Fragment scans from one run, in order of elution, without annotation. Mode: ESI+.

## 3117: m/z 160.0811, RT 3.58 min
53.038 | 0.174; 67.043 | 0.174; 72.083 | 0.174; 79.057 | 0.174; 83.052 | 0.174; 91.056 | 0.174; 104.051 | 0.174; 105.073 | 0.347; 115.061 | 1.000; 117.061 | 0.717; 132.084 | 0.589; 142.066 | 0.347; 143.077 | 0.347; 160.080 | 0.463

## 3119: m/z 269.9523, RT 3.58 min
67.885 | 0.046; 99.032 | 0.046; 105.068 | 0.046; 111.047 | 0.046; 114.054 | 0.046; 115.055 | 0.093; 119.040 | 0.093; 121.106 | 0.046; 128.991 | 0.046; 132.087 | 0.046; 136.066 | 0.186; 137.049 | 1.000; 138.057 | 0.662; 157.079 | 0.139

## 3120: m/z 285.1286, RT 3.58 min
71.016 | 0.185; 72.013 | 0.093; 85.030 | 0.093; 86.052 | 0.093; 90.919 | 0.093; 94.014 | 0.093; 98.057 | 0.093; 100.976 | 0.093; 112.927 | 0.093; 136.062 | 1.000; 137.068 | 0.836; 138.071 | 0.278; 184.945 | 0.185; 268.110 | 0.278

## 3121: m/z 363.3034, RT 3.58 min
57.072 | 0.500; 59.061 | 0.500; 69.073 | 1.000; 79.055 | 0.500; 81.072 | 1.000; 93.072 | 0.500; 95.073 | 0.500; 104.128 | 0.500; 105.051 | 0.500; 107.087 | 0.500; 123.050 | 0.500; 125.004 | 0.500; 135.079 | 0.500; 136.064 | 0.500

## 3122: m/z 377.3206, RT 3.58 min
41.973 | 0.161; 70.044 | 0.161; 77.036 | 0.161; 85.046 | 0.161; 98.979 | 0.322; 125.953 | 0.161; 127.072 | 0.161; 134.044 | 0.161; 136.064 | 0.161; 184.084 | 0.161; 205.809 | 0.161; 214.967 | 0.322; 256.973 | 1.000; 300.010 | 0.322

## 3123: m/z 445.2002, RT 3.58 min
94.951 | 0.119; 109.085 | 0.119; 136.064 | 0.237; 137.048 | 0.712; 160.085 | 0.356; 166.096 | 0.119; 177.105 | 0.119; 240.989 | 0.119; 257.081 | 0.119; 270.925 | 0.119; 312.931 | 1.000; 317.209 | 0.119; 330.938 | 0.475; 384.963 | 0.356

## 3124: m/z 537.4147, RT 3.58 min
73.047 | 0.250; 137.051 | 0.500; 147.077 | 0.250; 148.072 | 0.250; 160.082 | 0.250; 268.257 | 0.250; 281.059 | 1.000; 282.064 | 0.750; 297.089 | 0.250; 300.063 | 0.250; 312.938 | 0.250; 416.058 | 0.750; 504.134 | 0.500; 537.417 | 1.000

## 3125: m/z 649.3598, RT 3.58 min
238.239 | 0.250; 301.214 | 0.250; 318.800 | 0.250; 335.090 | 0.250; 389.316 | 1.000; 392.898 | 0.214; 393.143 | 0.214; 399.736 | 0.214; 458.810 | 0.250; 462.946 | 0.250; 506.865 | 0.250; 528.999 | 0.250; 617.911 | 0.250; 649.362 | 0.500

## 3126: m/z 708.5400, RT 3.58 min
100.084 | 0.500; 184.095 | 0.500; 227.815 | 0.500; 358.167 | 0.500; 389.318 | 0.500; 588.014 | 0.500; 607.413 | 0.500; 612.985 | 0.500; 632.572 | 0.500; 646.175 | 0.500; 649.333 | 0.500; 649.483 | 0.500; 663.487 | 1.000; 708.532 | 1.000

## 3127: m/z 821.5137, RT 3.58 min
221.791 | 0.250; 235.223 | 0.250; 248.238 | 0.250; 295.231 | 0.250; 301.192 | 0.250; 346.709 | 0.250; 434.349 | 0.250; 453.832 | 0.250; 457.315 | 0.250; 464.526 | 0.250; 548.321 | 0.500; 619.358 | 0.500; 690.409 | 0.750; 821.508 | 1.000

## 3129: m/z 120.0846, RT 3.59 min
40.972 | 0.214; 42.034 | 0.214; 44.996 | 0.214; 52.021 | 0.250; 54.964 | 0.250; 56.037 | 0.250; 58.066 | 1.000; 59.077 | 1.000; 65.042 | 0.500; 75.083 | 0.250; 77.049 | 0.250; 91.055 | 0.250; 102.092 | 0.500; 103.064 | 0.250

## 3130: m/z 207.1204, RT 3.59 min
42.035 | 0.067; 93.072 | 0.047; 103.057 | 0.325; 107.054 | 0.059; 120.083 | 1.000; 131.054 | 0.137; 161.113 | 0.047

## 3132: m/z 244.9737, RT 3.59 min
56.961 | 0.098; 58.978 | 0.098; 80.050 | 0.294; 96.044 | 0.196; 98.976 | 0.294; 102.041 | 0.196; 102.973 | 0.196; 112.927 | 0.196; 114.039 | 0.196; 120.086 | 0.392; 128.990 | 0.196; 142.036 | 1.000; 154.937 | 0.490; 170.033 | 0.196

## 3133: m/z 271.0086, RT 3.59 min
56.966 | 0.094; 100.993 | 0.119; 124.078 | 0.059; 128.991 | 0.358; 134.063 | 0.416; 140.075 | 0.052; 149.072 | 0.202; 150.062 | 0.250; 152.075 | 1.000; 163.092 | 0.104; 175.091 | 0.086; 176.103 | 0.280; 219.085 | 0.283; 220.091 | 0.112

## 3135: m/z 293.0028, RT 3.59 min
59.063 | 0.051; 68.034 | 0.051; 69.053 | 0.051; 82.035 | 0.051; 90.050 | 0.051; 119.044 | 0.051; 122.050 | 0.051; 135.006 | 0.101; 136.064 | 1.000; 147.012 | 0.051; 160.954 | 0.101; 178.076 | 0.101; 192.054 | 0.101; 266.098 | 0.101

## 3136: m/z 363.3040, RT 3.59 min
55.058 | 0.333; 67.058 | 0.333; 69.073 | 0.667; 79.055 | 0.667; 81.069 | 0.333; 93.069 | 1.000; 95.088 | 1.000; 107.089 | 0.333; 119.087 | 0.333; 121.108 | 0.333; 125.002 | 0.333; 129.063 | 0.333; 161.065 | 0.333; 162.103 | 0.333

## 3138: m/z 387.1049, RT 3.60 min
81.068 | 0.333; 84.084 | 0.333; 93.077 | 0.333; 114.024 | 0.333; 119.084 | 0.333; 129.984 | 0.333; 133.107 | 0.333; 136.069 | 0.667; 147.119 | 0.333; 149.937 | 0.333; 151.991 | 0.333; 278.955 | 1.000; 286.990 | 0.667; 297.060 | 0.667

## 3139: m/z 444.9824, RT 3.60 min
84.006 | 0.155; 97.076 | 0.155; 137.049 | 1.000; 160.078 | 0.465; 183.963 | 0.155; 187.132 | 0.155; 216.914 | 0.155; 255.801 | 0.155; 283.984 | 0.155; 299.959 | 0.310; 312.938 | 0.155; 324.995 | 0.155; 328.180 | 0.155; 341.025 | 0.465

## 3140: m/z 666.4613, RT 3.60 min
51.989 | 0.060; 137.048 | 0.060; 184.078 | 1.000; 296.953 | 0.060; 355.025 | 0.060; 389.318 | 0.241; 421.283 | 0.052; 423.449 | 0.052; 501.579 | 0.060; 525.846 | 0.060; 541.962 | 0.060; 584.268 | 0.060; 606.997 | 0.060; 666.470 | 0.699

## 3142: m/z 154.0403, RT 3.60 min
41.051 | 0.428; 41.906 | 0.428; 43.032 | 0.428; 43.914 | 0.428; 69.058 | 0.500; 70.046 | 0.500; 82.011 | 1.000; 95.065 | 0.500; 97.917 | 0.500; 111.066 | 0.500; 111.850 | 0.500; 112.059 | 0.500; 123.011 | 1.000; 137.035 | 0.500

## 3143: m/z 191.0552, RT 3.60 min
58.996 | 0.102; 61.011 | 0.214; 76.024 | 0.105; 88.023 | 1.000; 118.069 | 0.050; 148.120 | 0.067

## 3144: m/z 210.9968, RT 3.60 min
56.966 | 1.000; 100.993 | 0.604; 128.990 | 0.265

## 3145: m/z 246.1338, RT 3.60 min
42.034 | 0.090; 56.967 | 0.124; 59.060 | 0.484; 85.030 | 0.631; 100.991 | 0.117; 118.068 | 0.528; 130.069 | 0.294; 132.084 | 0.112; 142.066 | 0.149; 144.089 | 0.285; 146.064 | 1.000; 159.096 | 0.202; 170.066 | 0.330; 188.079 | 0.491

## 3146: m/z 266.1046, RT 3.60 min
82.030 | 0.114; 83.031 | 0.060; 136.066 | 1.000; 137.069 | 0.312; 148.067 | 0.160; 178.077 | 0.076; 179.082 | 0.157

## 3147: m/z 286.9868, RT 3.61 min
136.064 | 1.000; 137.062 | 0.105; 147.969 | 0.070; 152.068 | 0.105; 154.942 | 0.105; 198.975 | 0.070; 214.967 | 0.070

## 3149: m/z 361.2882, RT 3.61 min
55.057 | 0.667; 57.035 | 0.667; 67.059 | 1.000; 77.042 | 0.667; 79.059 | 0.667; 81.073 | 1.000; 91.060 | 1.000; 93.072 | 1.000; 95.088 | 0.667; 105.075 | 1.000; 107.093 | 0.667; 109.107 | 0.667; 117.074 | 1.000; 119.090 | 0.667

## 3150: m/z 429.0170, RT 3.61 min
87.060 | 0.148; 91.055 | 0.148; 98.987 | 0.148; 241.004 | 0.297; 256.982 | 0.594; 266.963 | 0.297; 274.978 | 0.445; 278.952 | 0.777; 296.972 | 0.297; 338.983 | 0.742; 347.015 | 1.000; 356.987 | 0.297; 365.019 | 0.297; 368.993 | 0.594

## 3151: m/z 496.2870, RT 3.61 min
88.048 | 0.070; 121.105 | 0.070; 278.968 | 0.070; 311.269 | 1.000; 338.988 | 0.140

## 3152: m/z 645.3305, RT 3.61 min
66.971 | 0.055; 81.994 | 0.055; 83.059 | 0.055; 87.048 | 0.055; 98.983 | 0.055; 102.038 | 0.055; 267.222 | 0.109; 269.225 | 0.109; 283.025 | 0.109; 311.284 | 0.164; 317.071 | 0.109; 385.285 | 1.000; 448.489 | 0.109; 645.328 | 0.164

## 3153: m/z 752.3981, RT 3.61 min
67.019 | 0.088; 68.007 | 0.088; 71.997 | 0.088; 184.081 | 0.175; 319.179 | 0.175; 321.135 | 0.263; 406.244 | 0.263; 432.266 | 0.263; 434.226 | 1.000; 533.293 | 0.941; 579.342 | 0.175; 647.346 | 0.175; 734.380 | 0.263; 735.367 | 0.351

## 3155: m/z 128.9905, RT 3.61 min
42.034 | 0.109; 42.980 | 0.109; 44.052 | 0.109; 50.970 | 0.109; 51.917 | 0.109; 54.892 | 0.109; 56.051 | 0.255; 56.965 | 1.000; 71.055 | 0.128; 81.052 | 0.128; 82.057 | 0.511; 83.066 | 0.128; 84.084 | 0.705; 111.059 | 0.128

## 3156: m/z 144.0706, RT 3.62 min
41.038 | 0.063; 43.019 | 0.684; 56.050 | 1.000; 57.033 | 0.343; 58.980 | 0.063; 70.067 | 0.359; 74.062 | 0.095; 84.047 | 0.095; 98.065 | 0.262; 102.061 | 0.063; 102.971 | 0.063; 129.026 | 0.063

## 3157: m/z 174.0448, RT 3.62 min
47.039 | 0.500; 54.086 | 0.500; 56.051 | 1.000; 57.035 | 1.000; 60.956 | 1.000; 69.070 | 1.000; 70.068 | 1.000; 71.071 | 1.000; 84.002 | 0.500; 85.042 | 0.500; 86.042 | 0.500; 92.064 | 0.500; 98.060 | 1.000; 130.066 | 1.000

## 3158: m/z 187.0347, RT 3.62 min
46.065 | 0.174; 55.045 | 0.174; 56.052 | 0.347; 56.966 | 1.000; 62.993 | 0.174; 69.034 | 0.174; 70.064 | 0.174; 81.045 | 0.521; 83.062 | 0.174; 88.024 | 0.174; 96.998 | 0.174; 100.998 | 0.174; 103.017 | 0.174; 170.071 | 0.347

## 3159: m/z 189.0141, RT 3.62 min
54.988 | 0.161; 56.965 | 0.405; 60.082 | 0.054; 66.033 | 0.054; 71.954 | 0.161; 80.051 | 0.054; 84.081 | 0.107; 98.093 | 0.054; 98.976 | 1.000; 100.991 | 0.107; 103.001 | 0.054; 106.906 | 0.054; 130.053 | 0.054; 133.079 | 0.054

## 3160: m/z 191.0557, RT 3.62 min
44.050 | 0.042; 58.995 | 0.148; 76.022 | 0.093; 88.024 | 1.000

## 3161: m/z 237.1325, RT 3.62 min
42.035 | 0.093; 44.051 | 0.449; 61.009 | 0.047; 80.058 | 0.093; 83.014 | 0.093; 88.024 | 0.187; 100.993 | 0.093; 107.061 | 0.093; 108.046 | 0.093; 120.083 | 1.000; 123.008 | 0.093; 125.073 | 0.759; 136.028 | 0.093; 137.025 | 0.093

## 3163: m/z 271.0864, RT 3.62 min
100.994 | 0.150; 124.077 | 0.047; 128.990 | 0.193; 134.063 | 0.350; 149.076 | 0.144; 150.059 | 0.192; 152.074 | 1.000; 163.094 | 0.050; 166.081 | 0.056; 175.091 | 0.109; 176.099 | 0.239; 219.085 | 0.188; 220.089 | 0.085; 227.095 | 0.052

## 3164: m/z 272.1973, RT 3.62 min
60.081 | 0.058; 83.087 | 0.060; 85.030 | 1.000; 100.994 | 0.050; 128.991 | 0.070; 134.065 | 0.055; 135.066 | 0.055; 152.074 | 0.198; 153.076 | 0.205; 176.099 | 0.104; 177.103 | 0.084; 213.125 | 0.055; 272.198 | 0.098

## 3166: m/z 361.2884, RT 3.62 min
67.055 | 0.400; 69.070 | 0.400; 79.055 | 0.400; 81.072 | 0.600; 91.055 | 1.000; 93.074 | 0.600; 95.089 | 0.400; 105.074 | 0.600; 107.087 | 0.400; 109.105 | 0.400; 119.087 | 0.600; 129.060 | 0.400; 135.087 | 0.600; 228.992 | 0.600

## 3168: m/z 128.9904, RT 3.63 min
41.069 | 0.128; 42.009 | 0.128; 44.049 | 0.128; 47.955 | 0.128; 54.036 | 0.128; 56.051 | 0.299; 56.967 | 1.000; 68.052 | 0.149; 70.068 | 0.299; 81.050 | 0.149; 82.054 | 0.448; 83.062 | 0.299; 84.081 | 0.797; 115.068 | 0.149

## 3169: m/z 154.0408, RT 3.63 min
43.031 | 0.667; 44.051 | 0.333; 54.035 | 0.667; 58.989 | 0.333; 66.013 | 0.333; 67.039 | 0.333; 70.039 | 0.333; 77.078 | 0.333; 80.027 | 0.333; 82.016 | 0.333; 83.092 | 0.333; 85.016 | 0.333; 118.068 | 1.000; 119.079 | 0.667

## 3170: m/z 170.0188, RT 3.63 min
56.966 | 1.000; 68.051 | 0.047; 93.060 | 0.047; 100.993 | 0.119; 124.092 | 0.059

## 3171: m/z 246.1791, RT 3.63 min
60.083 | 0.045; 85.030 | 1.000

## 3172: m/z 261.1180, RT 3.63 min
85.032 | 1.000; 102.058 | 0.091; 144.105 | 0.046; 148.063 | 0.046

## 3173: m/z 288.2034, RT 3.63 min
56.968 | 0.063; 69.072 | 0.063; 72.082 | 0.063; 86.099 | 1.000; 98.979 | 0.063; 106.089 | 0.063; 118.094 | 0.063; 128.988 | 0.300; 156.973 | 0.063; 175.113 | 0.063; 197.949 | 0.063

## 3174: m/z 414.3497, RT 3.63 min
41.972 | 0.112; 55.942 | 0.112; 65.006 | 0.112; 71.087 | 0.112; 84.083 | 0.651; 86.099 | 0.224; 104.858 | 0.224; 129.108 | 0.448; 130.090 | 1.000; 147.121 | 0.560; 204.151 | 0.224; 240.036 | 0.224; 240.236 | 0.224; 268.227 | 0.224

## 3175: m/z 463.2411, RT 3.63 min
73.047 | 0.148; 86.096 | 1.000; 128.892 | 0.296; 130.090 | 0.444; 136.062 | 0.148; 163.863 | 0.148; 170.879 | 0.148; 173.005 | 0.148; 174.066 | 0.148; 184.087 | 0.296; 185.137 | 0.296; 245.134 | 0.296; 287.156 | 0.591; 342.030 | 0.444

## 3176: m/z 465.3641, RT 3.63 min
86.096 | 0.176; 184.083 | 1.000; 197.177 | 0.070; 347.010 | 0.070; 447.352 | 0.070

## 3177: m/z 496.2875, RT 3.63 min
57.035 | 0.041; 71.092 | 0.041; 81.071 | 0.041; 95.086 | 0.041; 135.120 | 0.041; 184.078 | 0.103; 219.228 | 0.062; 237.238 | 0.041; 311.272 | 1.000

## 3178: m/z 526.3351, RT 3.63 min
83.085 | 0.052; 88.041 | 0.651; 104.110 | 0.052; 106.056 | 0.145; 123.122 | 0.052; 155.012 | 0.227; 173.027 | 0.078; 229.270 | 0.052; 267.279 | 0.052; 311.269 | 0.166; 339.299 | 0.052; 341.316 | 1.000; 354.323 | 0.105; 421.286 | 0.193

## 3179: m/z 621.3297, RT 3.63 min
46.970 | 0.053; 119.095 | 0.106; 121.109 | 0.053; 121.878 | 0.053; 129.061 | 0.106; 133.102 | 0.159; 137.100 | 0.053; 139.109 | 0.053; 184.076 | 0.106; 269.236 | 0.159; 283.027 | 0.303; 341.321 | 0.265; 361.283 | 1.000; 421.283 | 0.106

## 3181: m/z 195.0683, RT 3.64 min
40.988 | 0.053; 50.992 | 0.053; 66.021 | 0.053; 67.006 | 0.053; 76.958 | 0.053; 82.016 | 1.000; 85.015 | 0.105; 91.938 | 0.053; 94.999 | 0.210; 100.015 | 0.053; 113.012 | 0.158; 119.128 | 0.053; 123.011 | 0.263; 136.026 | 0.105

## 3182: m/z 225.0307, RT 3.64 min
41.970 | 0.144; 55.998 | 0.144; 70.068 | 0.288; 82.016 | 0.719; 83.000 | 1.000; 96.084 | 0.431; 101.011 | 0.431; 101.950 | 0.719; 111.011 | 0.431; 123.011 | 0.288; 124.031 | 0.431; 136.061 | 0.288; 139.128 | 0.288; 153.055 | 0.288

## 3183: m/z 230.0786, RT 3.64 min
56.966 | 0.380; 98.979 | 1.000; 100.994 | 0.519; 126.044 | 0.050; 128.988 | 0.250; 184.104 | 0.123; 212.116 | 0.067

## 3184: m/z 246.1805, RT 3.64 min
85.032 | 1.000

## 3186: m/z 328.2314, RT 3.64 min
59.059 | 0.183; 60.057 | 0.458; 70.068 | 0.569; 72.082 | 0.366; 86.099 | 0.183; 116.077 | 0.183; 120.083 | 0.458; 154.939 | 0.274; 191.992 | 0.274; 198.967 | 0.274; 214.961 | 1.000; 215.146 | 0.274; 229.164 | 0.183; 237.998 | 0.274

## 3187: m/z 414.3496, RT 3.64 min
70.081 | 0.136; 71.076 | 0.136; 84.081 | 0.543; 88.963 | 0.136; 95.084 | 0.136; 98.036 | 0.136; 103.011 | 0.136; 129.105 | 0.543; 130.088 | 0.680; 141.000 | 0.136; 147.114 | 0.751; 204.138 | 0.680; 357.332 | 0.272; 414.345 | 1.000

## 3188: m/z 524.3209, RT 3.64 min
88.041 | 0.123; 106.051 | 0.137; 149.132 | 0.053; 155.017 | 0.071; 173.027 | 0.053; 265.275 | 0.053; 339.301 | 1.000; 352.302 | 0.053

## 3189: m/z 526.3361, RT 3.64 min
81.071 | 0.054; 88.041 | 0.274; 106.053 | 0.109; 123.122 | 0.054; 155.014 | 0.136; 173.033 | 0.054; 260.057 | 0.054; 267.275 | 0.054; 339.301 | 0.266; 340.275 | 0.054; 341.318 | 1.000; 354.323 | 0.081; 421.283 | 0.145

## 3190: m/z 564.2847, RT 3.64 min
111.123 | 0.139; 130.048 | 0.139; 133.089 | 0.139; 155.038 | 0.139; 164.201 | 0.139; 174.983 | 0.139; 177.105 | 0.139; 192.953 | 0.139; 231.044 | 0.139; 246.193 | 0.139; 341.321 | 1.000; 459.234 | 0.278; 474.994 | 0.278; 534.277 | 0.417

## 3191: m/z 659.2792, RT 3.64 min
50.901 | 0.250; 52.998 | 0.250; 60.990 | 0.250; 91.872 | 0.250; 107.098 | 0.250; 128.830 | 0.250; 146.100 | 0.250; 204.052 | 0.250; 248.186 | 0.250; 293.702 | 0.250; 316.260 | 0.250; 399.353 | 0.250; 417.243 | 0.250; 479.206 | 1.000

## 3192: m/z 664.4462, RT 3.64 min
96.955 | 0.250; 105.937 | 0.250; 141.055 | 0.250; 165.180 | 0.250; 167.861 | 0.250; 184.078 | 0.500; 193.874 | 0.500; 195.967 | 0.250; 232.086 | 0.250; 235.104 | 0.250; 387.321 | 0.500; 428.051 | 0.750; 552.359 | 0.500; 608.413 | 1.000

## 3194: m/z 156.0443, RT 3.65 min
42.034 | 0.046; 56.050 | 0.091; 68.055 | 0.091; 82.053 | 0.091; 83.064 | 0.311; 91.059 | 0.467; 93.051 | 0.091; 95.059 | 0.091; 110.073 | 0.182; 114.125 | 0.091; 117.062 | 0.228; 118.071 | 0.836; 119.078 | 1.000; 156.043 | 0.136

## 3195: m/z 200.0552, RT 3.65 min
91.057 | 0.114; 98.979 | 0.052; 118.068 | 0.533; 119.076 | 0.633; 154.048 | 1.000

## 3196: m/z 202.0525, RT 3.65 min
91.057 | 0.147; 118.069 | 0.551; 119.078 | 0.717; 154.048 | 0.099; 156.044 | 1.000

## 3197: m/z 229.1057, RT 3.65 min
55.959 | 0.056; 56.964 | 0.056; 74.940 | 0.056; 91.059 | 0.056; 100.996 | 0.056; 102.046 | 0.056; 115.061 | 0.056; 115.967 | 0.056; 118.068 | 0.643; 119.075 | 0.605; 128.993 | 0.056; 146.921 | 0.111; 156.044 | 1.000; 183.099 | 0.689

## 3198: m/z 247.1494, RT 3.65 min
60.083 | 0.058; 85.030 | 1.000; 86.035 | 0.425

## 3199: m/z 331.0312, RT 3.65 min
55.050 | 0.081; 60.069 | 0.081; 84.083 | 0.081; 85.032 | 1.000; 86.035 | 0.406; 97.865 | 0.081; 98.987 | 0.325; 109.127 | 0.081; 109.910 | 0.162; 117.036 | 0.081; 120.086 | 0.081; 168.973 | 0.081; 184.866 | 0.081; 240.999 | 0.162

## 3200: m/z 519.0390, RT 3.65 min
41.995 | 0.163; 67.990 | 0.163; 81.903 | 0.163; 117.961 | 0.163; 129.141 | 0.163; 132.072 | 0.163; 138.137 | 0.163; 194.228 | 0.163; 208.913 | 0.163; 255.028 | 0.163; 368.982 | 0.654; 429.002 | 0.327; 459.020 | 1.000; 478.025 | 0.327

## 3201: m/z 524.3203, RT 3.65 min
88.040 | 0.179; 106.051 | 0.121; 155.017 | 0.105; 247.246 | 0.047; 265.257 | 0.100; 339.304 | 1.000; 352.305 | 0.078; 419.278 | 0.078

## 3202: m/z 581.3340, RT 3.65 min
109.033 | 0.070; 155.017 | 0.608; 265.264 | 0.345; 299.071 | 0.070; 317.073 | 0.174; 328.261 | 0.070; 339.299 | 1.000; 419.278 | 0.105; 427.333 | 0.105; 461.022 | 0.070; 537.830 | 0.070; 563.302 | 0.070

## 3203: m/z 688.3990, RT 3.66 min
151.092 | 0.250; 158.884 | 0.250; 164.205 | 0.250; 177.998 | 0.250; 184.078 | 0.500; 200.114 | 0.250; 228.004 | 0.250; 248.118 | 0.250; 260.164 | 0.500; 339.301 | 0.500; 358.193 | 1.000; 429.238 | 1.000; 433.093 | 0.500; 515.331 | 0.500

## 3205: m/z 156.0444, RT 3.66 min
56.050 | 0.042; 65.042 | 0.063; 81.048 | 0.042; 83.063 | 0.105; 89.043 | 0.042; 91.060 | 0.555; 92.074 | 0.042; 93.049 | 0.105; 102.051 | 0.129; 104.054 | 0.105; 110.078 | 0.132; 117.062 | 0.290; 118.068 | 1.000; 119.079 | 0.975

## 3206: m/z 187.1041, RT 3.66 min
42.026 | 0.200; 46.064 | 0.200; 55.062 | 0.200; 56.966 | 1.000; 58.978 | 0.200; 74.923 | 0.200; 81.048 | 0.400; 83.090 | 0.200; 88.023 | 0.400; 91.055 | 0.400; 100.998 | 0.400; 117.062 | 0.400; 118.072 | 0.600; 119.076 | 1.000

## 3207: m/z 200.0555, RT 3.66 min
91.057 | 0.104; 118.069 | 0.583; 119.076 | 0.627; 154.048 | 1.000

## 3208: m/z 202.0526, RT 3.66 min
91.057 | 0.109; 118.069 | 0.560; 119.076 | 0.650; 154.048 | 0.104; 156.044 | 1.000

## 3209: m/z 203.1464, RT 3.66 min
69.073 | 0.048; 86.098 | 0.327; 91.056 | 0.097; 92.060 | 0.118; 118.071 | 0.405; 119.075 | 0.804; 120.080 | 0.773; 156.043 | 0.855; 157.049 | 1.000

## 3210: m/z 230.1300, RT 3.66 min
56.966 | 0.426; 86.098 | 0.083; 92.062 | 0.055; 98.978 | 1.000; 100.993 | 0.341; 119.070 | 0.110; 120.078 | 0.110; 126.035 | 0.083; 128.991 | 0.138; 157.049 | 0.211; 158.116 | 0.055; 184.102 | 0.110; 212.116 | 0.083

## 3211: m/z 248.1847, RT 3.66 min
56.967 | 0.058; 58.039 | 0.058; 60.081 | 0.058; 85.029 | 1.000; 86.030 | 0.361; 87.033 | 0.263; 98.978 | 0.087; 100.993 | 0.058; 136.062 | 0.058; 137.061 | 0.058

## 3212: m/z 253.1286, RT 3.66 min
100.993 | 0.041; 103.057 | 0.108; 120.084 | 1.000; 128.990 | 0.044

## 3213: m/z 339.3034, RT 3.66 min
43.054 | 0.364; 55.053 | 0.364; 57.033 | 0.273; 69.073 | 1.000; 74.933 | 0.455; 81.073 | 0.455; 83.087 | 0.532; 95.086 | 0.455; 97.105 | 0.595; 98.979 | 0.364; 120.086 | 0.455; 191.996 | 0.548; 238.004 | 0.760; 256.970 | 0.455

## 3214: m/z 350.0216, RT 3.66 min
47.942 | 0.250; 55.053 | 0.250; 66.950 | 0.250; 74.928 | 0.250; 79.965 | 0.250; 81.079 | 0.250; 95.089 | 0.250; 97.105 | 0.500; 135.123 | 0.500; 151.967 | 0.750; 191.998 | 0.500; 238.000 | 0.500; 278.004 | 1.000; 304.123 | 0.500

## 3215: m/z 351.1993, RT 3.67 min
122.076 | 0.267; 126.039 | 0.053; 152.061 | 0.139; 156.050 | 0.110; 212.116 | 1.000; 230.131 | 0.445

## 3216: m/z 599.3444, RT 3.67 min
40.979 | 0.047; 43.013 | 0.047; 71.073 | 0.047; 81.048 | 0.047; 122.070 | 0.047; 129.864 | 0.047; 152.043 | 0.047; 155.016 | 0.095; 212.118 | 0.351; 230.139 | 0.142; 265.261 | 0.095; 335.087 | 0.095; 339.301 | 1.000; 539.027 | 0.095

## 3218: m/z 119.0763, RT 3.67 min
56.065 | 0.106; 59.056 | 0.106; 65.042 | 0.213; 75.948 | 0.106; 77.037 | 0.106; 78.036 | 0.106; 91.059 | 1.000; 92.062 | 0.425; 93.061 | 0.106; 102.052 | 0.106; 103.933 | 0.106; 104.049 | 0.106; 107.930 | 0.106; 117.059 | 0.213

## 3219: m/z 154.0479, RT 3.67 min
91.056 | 0.578; 102.051 | 0.063; 104.054 | 0.061; 117.062 | 0.130; 118.069 | 0.956; 119.076 | 1.000; 154.048 | 0.042

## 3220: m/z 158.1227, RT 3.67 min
56.048 | 0.146; 58.067 | 0.195; 68.051 | 0.195; 70.066 | 0.146; 71.075 | 0.195; 72.083 | 0.146; 84.081 | 0.244; 91.056 | 0.195; 98.099 | 0.596; 98.978 | 0.195; 102.061 | 0.728; 118.066 | 0.722; 119.075 | 0.574; 158.119 | 1.000

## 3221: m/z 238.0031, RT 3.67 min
56.964 | 0.083; 57.070 | 0.083; 59.050 | 0.165; 67.982 | 0.083; 74.935 | 1.000; 81.997 | 0.165; 84.012 | 0.165; 96.995 | 0.083; 102.058 | 0.083; 105.950 | 0.083; 125.076 | 0.165; 126.060 | 0.165; 135.072 | 0.165; 158.119 | 0.248

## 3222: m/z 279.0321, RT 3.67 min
57.071 | 0.127; 74.934 | 0.102; 149.028 | 1.000; 192.000 | 0.044; 201.052 | 0.115

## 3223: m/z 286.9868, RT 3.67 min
57.069 | 0.095; 59.060 | 0.095; 67.006 | 0.095; 70.064 | 0.095; 74.932 | 0.190; 82.001 | 0.190; 98.976 | 0.190; 149.026 | 1.000; 154.941 | 0.380; 172.950 | 0.190; 196.956 | 0.285; 198.965 | 0.285; 201.062 | 0.190; 214.965 | 0.663

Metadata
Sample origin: Homo sapiens
Mass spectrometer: ABI Sciex 6600 TripleTOF
Preparation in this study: Cells extracted with acetonitrile:methanol:water 2:2:1 with labeled internal standards, homogenized, sonicated, dried, reconstituted in 50% acetonitrile; HILIC (BEH Amide) UPLC with TripleTOF 6600 IDA, positive mode.
Study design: Untargeted metabolomics of MCF-7 breast cancer cells comparing control cells with YEATS4 knockdown cells. The study tests how this histone crotonylation reader affects fatty acid metabolism. Pooled QC samples were also run.
Strain: MCF-7
Material: breast cancer cells
Genotype: YEATS6 knockdown
Sample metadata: sample source: MCF-7 cell
Dataset: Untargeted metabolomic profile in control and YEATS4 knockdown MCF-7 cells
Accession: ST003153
